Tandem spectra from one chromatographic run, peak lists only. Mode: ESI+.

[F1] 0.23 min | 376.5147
150.0119:62
177.0252:147
177.0615:218
191.0753:981
192.0763:136
200.0403:999
201.0438:65
220.0643:193
221.0763:101
271.0539:46
332.1391:48
340.1280:70

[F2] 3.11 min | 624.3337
185.0928:20
475.9945:22
477.9887:41
540.0060:100
558.0186:32
622.0287:999

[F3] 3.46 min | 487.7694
70.0664:186
115.0869:146
181.0967:290
183.1501:190
198.1230:319
208.1078:273
209.0921:373
217.1181:999
218.1207:106
226.1188:621
227.1198:135
296.1601:109
305.1620:109
306.1434:113
314.1718:606
315.1780:153
323.1718:449
406.2088:117
433.2192:240
434.2075:157
436.2554:101
451.2296:125

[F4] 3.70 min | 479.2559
70.0665:257
115.0868:485
181.0972:834
183.1499:215
195.1122:80
198.1242:309
199.1084:80
209.0919:908
210.0950:115
217.1184:952
218.1228:122
226.1182:999
227.1212:111
296.1617:167
306.1457:129
314.1709:925
315.1729:150
323.1711:306
324.1739:85
406.2104:168
434.2029:286
436.2570:185

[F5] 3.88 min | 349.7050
120.0846:20
160.0706:46
173.0814:24
174.0912:271
185.0823:34
186.0914:190
187.1013:31
198.0919:39
199.0989:266
200.1070:167
203.1169:23
212.1061:33
213.1148:35
227.1309:48
230.1534:34
242.0470:33
242.1542:999
243.1567:33
254.0484:97
322.1105:205

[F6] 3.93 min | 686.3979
229.1568:71
573.3145:102
622.0319:111
669.3752:191
670.3765:55
686.3972:999

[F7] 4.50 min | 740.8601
70.0665:66
136.0747:57
166.0868:125
169.1331:62
185.0913:155
217.1326:276
226.1565:296
233.0957:264
245.1302:203
261.0913:188
263.1389:999
264.1461:155
326.1761:80
326.2030:91
374.1732:61
389.2187:112
470.2779:59
480.2489:55
610.8209:118
611.3242:80
714.3811:142
715.3826:77

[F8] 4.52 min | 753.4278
169.1333:625
197.1284:453
212.1040:350
229.1545:677
230.1139:501
240.0961:174
258.1074:499
263.1401:185
296.1955:297
310.2141:176
338.1413:181
360.1917:999
367.2392:140
409.2101:150
437.2018:193
454.2328:142
624.8745:530
625.3777:327
625.8807:157
744.4237:264
744.9237:247
753.4265:289

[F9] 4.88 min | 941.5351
136.0746:410
169.1325:113
181.0971:220
197.1282:121
231.1716:153
258.1081:121
292.1293:862
293.1319:158
421.1724:680
422.1720:138
441.3057:270
617.2913:141
730.3769:243
730.9498:174
731.4509:163
731.9592:113
825.9604:163
826.4519:157
826.9575:115
882.5012:127
882.9907:166
941.5388:999

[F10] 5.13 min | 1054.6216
136.0758:368
199.1802:201
211.1435:154
227.1764:441
231.1695:126
258.1082:165
292.1283:505
341.1808:266
390.2383:259
407.2650:138
421.1709:374
441.3079:362
518.2970:274
534.2552:247
619.3445:151
647.3392:717
648.3442:272
730.9574:128
731.4556:129
939.5416:145
956.5439:168
1054.6194:999

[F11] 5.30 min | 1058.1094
86.0969:570
136.0757:687
169.1335:999
185.1646:500
197.1283:809
211.1435:339
213.1594:574
231.1697:885
258.1082:621
292.1267:418
310.2132:885
409.2802:319
421.1731:445
441.3065:823
615.8731:435
657.0377:358
730.9547:974
731.4515:555
744.0855:316
921.5097:429
921.8419:529
922.1773:440

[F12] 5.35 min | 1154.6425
421.1712:423
441.3086:880
519.2637:508
568.7991:444
604.3179:999
604.8191:429
677.8533:784
678.3528:707
678.8517:345
730.9551:717
731.4536:689
731.9509:359
734.3906:902
734.8888:728
790.9288:638
791.4374:439
1001.0123:569
1001.5169:874
1002.0214:613
1094.6697:350
1151.6902:772
1152.6918:579

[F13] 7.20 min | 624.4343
393.9704:21
475.9951:21
477.9893:38
540.0055:107
558.0168:40
622.0284:999

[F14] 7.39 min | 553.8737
89.0594:797
133.0832:999
177.1093:571
221.1422:419

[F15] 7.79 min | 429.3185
120.0824:27
133.0868:32
373.2229:36
429.3182:999

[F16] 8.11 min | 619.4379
287.9452:24
289.9418:32
311.9470:24
329.9603:21
331.9539:61
351.9598:81
352.9412:23
353.9555:37
371.9661:20
373.9657:34
393.9706:116
413.9771:72
415.9707:73
455.9890:108
457.9771:50
475.9942:159
477.9907:258
478.9901:27
540.0062:798
541.0091:80
558.0168:231
619.4401:999

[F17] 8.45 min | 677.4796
677.3729:30
677.4828:999

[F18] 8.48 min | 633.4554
633.3234:27
633.4545:999

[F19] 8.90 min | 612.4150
612.4139:999
612.9123:811

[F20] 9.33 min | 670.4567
667.3853:51
670.4559:999

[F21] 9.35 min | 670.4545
117.0894:47
667.4019:74
670.4566:999

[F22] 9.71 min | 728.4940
157.1219:42
284.8091:33
728.4968:999

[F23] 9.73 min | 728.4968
157.0971:31
728.4981:999

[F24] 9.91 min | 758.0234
117.0890:69
184.0741:53
505.3365:47
563.3859:35
621.4193:54
755.4535:92
758.0206:999

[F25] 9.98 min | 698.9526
87.0451:59
675.4487:140
698.9534:999

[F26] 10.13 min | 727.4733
87.0436:67
704.4705:59
704.9701:42
727.4714:999

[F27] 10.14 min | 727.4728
417.2489:38
533.3328:42
704.4706:76
704.9733:47
707.4569:31
727.4719:999

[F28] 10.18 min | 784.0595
117.0927:723
184.0744:999
389.2473:420
563.3781:558
621.4235:420

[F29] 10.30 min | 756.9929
87.0449:46
417.2458:35
475.2879:47
707.4517:29
733.4888:36
754.5138:33
755.4606:72
756.9936:999

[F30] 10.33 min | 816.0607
117.0883:23
157.1016:15
157.1212:14
175.1340:27
184.0702:17
186.1253:14
215.1474:14
389.2537:41
447.2886:29
505.3314:31
506.3381:16
563.3740:32
621.4173:33
679.4608:24
737.5166:13
795.5520:19
796.5461:14
814.5472:82
816.0611:999

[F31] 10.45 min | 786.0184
184.0755:52
284.8117:38
417.2469:46
533.3347:31
762.5044:72
763.0360:31
786.0143:999

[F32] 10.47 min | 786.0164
87.0450:33
184.0725:31
229.1408:24
284.8138:33
417.2397:23
475.2836:23
533.3262:29
649.4039:23
762.5187:27
763.0220:48
765.4936:54
786.0135:999

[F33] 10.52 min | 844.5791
117.0941:27
157.1047:19
186.1237:30
233.1791:20
273.1925:18
291.2182:20
445.2781:15
447.2929:36
505.3299:15
563.3782:35
621.4186:26
677.4355:17
679.4579:32
737.4978:20
795.5406:30
844.5809:999

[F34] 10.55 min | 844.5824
99.0782:13
117.0915:31
157.1026:25
175.1309:13
186.1256:23
233.1747:14
244.1722:13
284.8290:15
389.2541:18
447.2928:37
505.3377:24
563.3737:29
621.4097:32
622.4235:16
679.4576:39
680.4578:20
737.4916:12
844.5803:999

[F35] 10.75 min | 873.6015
115.0779:22
117.0884:26
175.1350:20
186.1254:34
389.2527:24
390.2497:17
447.2937:30
506.3391:16
563.3704:35
621.4042:22
679.4628:38
737.5028:20
738.5082:26
796.5322:18
853.5818:19
873.6017:999

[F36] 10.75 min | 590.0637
389.2555:97
587.5450:226
590.0642:999

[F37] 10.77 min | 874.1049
99.0808:21
117.0903:24
157.1033:26
175.1326:15
186.1243:36
244.1644:17
268.8162:13
273.1861:15
389.2517:26
447.2849:30
505.3354:37
563.3824:25
564.3819:14
621.4210:28
679.4636:35
737.5066:31
795.5427:30
844.0635:17
872.5929:41
874.1026:999

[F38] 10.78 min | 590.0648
587.5450:115
590.0638:999

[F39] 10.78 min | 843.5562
87.0460:21
190.9020:21
417.2455:42
457.2774:31
475.2880:36
533.3321:46
534.3332:19
591.3731:41
592.3833:19
649.4288:20
707.4556:21
709.4626:23
765.4933:30
821.0511:25
821.5170:18
843.5554:999

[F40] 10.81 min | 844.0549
87.0429:40
417.2432:41
475.2859:41
591.3739:34
649.4103:31
707.4603:28
765.5074:37
823.5381:22
841.5914:43
844.0569:999

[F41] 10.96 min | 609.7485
438.7898:40
447.2617:31
505.3354:38
607.4055:47
609.7483:999

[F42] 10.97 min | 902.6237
175.1324:37
371.2360:17
389.2587:25
447.2920:38
505.3383:23
563.3679:28
621.4130:32
679.4696:36
680.4699:23
737.4970:25
795.5485:32
815.0601:19
853.5925:19
872.5708:18
873.0892:22
900.1485:28
902.6224:999

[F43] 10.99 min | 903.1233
244.1640:22
389.2557:35
447.2930:38
505.3276:22
563.3738:55
621.4224:58
679.4634:51
737.4925:19
901.6050:57
903.1238:999

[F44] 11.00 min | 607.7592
157.1042:799
351.2216:799
380.2442:999
389.2503:954
409.2619:990
605.4263:863

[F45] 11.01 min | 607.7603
186.1217:442
313.1983:484
389.2509:862
447.2979:510
505.3340:510
563.3677:431
605.4292:999

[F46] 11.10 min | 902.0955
87.0443:25
99.0791:22
157.1273:25
417.2419:29
475.2860:26
533.3242:60
534.3339:20
563.3685:22
591.3700:39
649.4257:35
707.4567:28
765.5001:32
766.5170:21
823.5383:31
878.5978:37
881.5756:24
899.1202:52
899.6254:35
902.0994:999

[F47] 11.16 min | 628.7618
389.2546:44
438.2852:69
447.2942:46
505.3389:29
621.4203:36
625.3939:29
628.7593:999

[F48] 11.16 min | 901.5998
87.0444:53
117.0930:25
177.1196:22
287.1816:24
316.2115:22
417.2512:36
475.2911:48
476.2912:26
533.3277:52
534.3360:22
649.4175:36
707.4338:20
765.4876:33
881.5794:30
899.1177:23
899.6340:25
901.5988:999

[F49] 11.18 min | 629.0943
351.2240:25
380.2375:27
389.2466:32
409.2634:51
505.3357:35
585.5185:29
621.4035:34
629.0919:999

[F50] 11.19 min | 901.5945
475.2801:36
533.3378:41
591.3791:50
765.4943:56
823.5380:36
899.1190:35
901.5970:999

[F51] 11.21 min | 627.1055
117.0921:102
215.1487:81
273.1675:77
380.2499:174
389.2569:181
409.2670:106
447.2990:80
467.3053:160
496.3229:105
505.3308:129
525.8497:91
542.0107:83
560.0066:94
621.4195:249
622.0321:82
623.3787:97
624.0342:999
624.3715:107
625.0377:148

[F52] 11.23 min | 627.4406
115.9616:193
175.1317:171
313.1973:187
371.2439:209
380.2481:254
389.2473:506
409.2692:248
409.7622:173
438.2904:185
447.2961:481
467.3094:367
467.8033:173
496.3321:244
505.3406:221
563.3809:400
621.4170:272
622.4183:258
624.0369:999
624.3860:392
625.0413:435
625.3172:177
625.3887:301

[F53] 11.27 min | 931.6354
87.0442:34
117.0904:25
203.1276:34
417.2442:34
533.3319:28
534.3323:20
591.3693:32
649.4139:22
679.4641:37
707.4555:20
737.5101:26
765.4934:35
823.5419:26
853.5870:24
881.5941:20
908.1126:27
928.1393:25
928.6383:21
931.6339:999

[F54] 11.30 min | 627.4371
591.3779:143
624.0328:999
624.3826:331
625.3954:188

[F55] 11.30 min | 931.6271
87.0465:35
200.1209:28
203.1279:28
359.2021:25
475.2895:39
533.3245:51
591.3697:66
621.4178:27
649.4106:29
650.4235:24
707.4604:21
765.4956:33
823.5485:36
881.5815:30
928.6364:33
929.1578:23
931.6282:999

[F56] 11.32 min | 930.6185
87.0462:38
157.1200:17
319.2146:19
359.2048:15
417.2447:39
475.2898:27
533.3374:48
591.3710:26
649.4081:25
707.4523:42
708.4495:17
765.4994:22
823.5297:21
881.5895:18
882.5781:16
928.6385:46
930.6174:999

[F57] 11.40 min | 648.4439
175.1316:31
389.2469:33
438.2957:25
447.2970:30
505.3333:31
563.3765:24
648.4394:999

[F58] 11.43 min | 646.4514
313.1924:512
331.2056:647
351.2188:570
389.2536:589
409.2606:999
409.7726:506
447.2987:538
467.3097:794
467.8153:551
505.3327:628
563.3727:570
621.4116:551
632.4236:839
643.4998:570

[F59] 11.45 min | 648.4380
117.0916:37
351.2246:12
380.2499:12
389.2491:26
409.2670:20
409.7662:14
438.2832:32
447.2917:26
467.3089:37
467.8147:12
496.3412:12
505.3416:22
533.3318:14
563.3784:21
621.4150:23
632.0891:14
648.4408:999

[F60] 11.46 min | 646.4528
117.0924:400
162.0510:447
215.1490:329
380.2393:603
389.2508:578
409.2641:417
417.2502:320
438.2874:999
447.2870:527
467.3062:476
475.2863:388
496.3341:346
496.8302:388
505.3503:514
612.9249:362
621.4203:455
632.0991:358
632.4213:594

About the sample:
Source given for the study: food metagenome
Instrument: maXis
Method: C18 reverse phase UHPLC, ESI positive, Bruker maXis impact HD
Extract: ethanol-water (19:1)
Material: Cheese_sheep_hard
Setting: solid material, frozen
Project: GFOP - Food - Beverage - Data set 1
Accession: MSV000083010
